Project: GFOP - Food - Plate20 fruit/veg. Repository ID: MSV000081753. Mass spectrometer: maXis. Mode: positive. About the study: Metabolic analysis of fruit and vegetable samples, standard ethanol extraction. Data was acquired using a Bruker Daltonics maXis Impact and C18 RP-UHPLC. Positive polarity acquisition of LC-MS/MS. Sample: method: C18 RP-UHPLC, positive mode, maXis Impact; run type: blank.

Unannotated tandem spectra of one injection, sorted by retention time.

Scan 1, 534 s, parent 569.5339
569.5338	100
551.5193	5
317.2546	9
131.0870	8

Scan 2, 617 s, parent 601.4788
601.4792	100
599.4498	6
322.2525	5
321.2423	19
284.8138	8
190.9051	6

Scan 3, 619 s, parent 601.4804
601.4791	100
322.2444	9
321.2398	45
184.8905	4

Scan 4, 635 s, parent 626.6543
625.0371	10
624.0323	65
623.0316	100
622.0317	6
560.0227	3
559.0160	3
542.0126	7
541.0068	19
540.0036	3
479.9970	4
478.9998	7
477.9854	4
416.9658	3
415.9743	4
394.9726	3
393.9733	4
354.9588	3
190.9028	6

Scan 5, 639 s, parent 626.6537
625.0331	7
624.0344	78
623.9278	3
623.0314	100
622.0327	7
560.0260	4
559.0175	6
542.0087	10
541.0103	13
478.9877	10
477.9970	6
476.9973	5
415.9717	4
414.9877	3
394.9674	3
393.9733	4
351.9633	3
190.9023	6

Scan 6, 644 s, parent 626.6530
625.0397	9
624.0334	61
623.0322	100
622.0313	5
560.0164	4
559.0170	5
542.0098	4
541.0079	15
540.0006	3
478.9911	3
478.0030	3
476.9999	4
457.9909	3
416.9697	3
394.9703	3
331.9537	2
284.8029	2
190.9009	5

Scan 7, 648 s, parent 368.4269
368.4246	100
324.3252	16

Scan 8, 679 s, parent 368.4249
368.4264	100
324.3259	19

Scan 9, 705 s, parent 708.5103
708.5085	4
705.8007	4
686.4653	5
665.4693	15
664.4575	58
663.4520	100
609.3984	8
608.3945	34
607.3911	89
553.3299	7
552.3329	39
551.3279	87
496.2729	21
495.2657	65
440.2062	8
439.2018	7

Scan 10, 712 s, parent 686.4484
686.4488	100
683.4211	5
671.1088	7
226.9500	6
216.9214	12
158.9639	7

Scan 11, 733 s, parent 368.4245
368.4253	100
325.3294	2
324.3248	11
184.8880	1
60.0829	2

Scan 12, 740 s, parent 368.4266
368.4250	100
324.3242	10

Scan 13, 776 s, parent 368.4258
368.4260	100
324.3273	13
184.8910	5
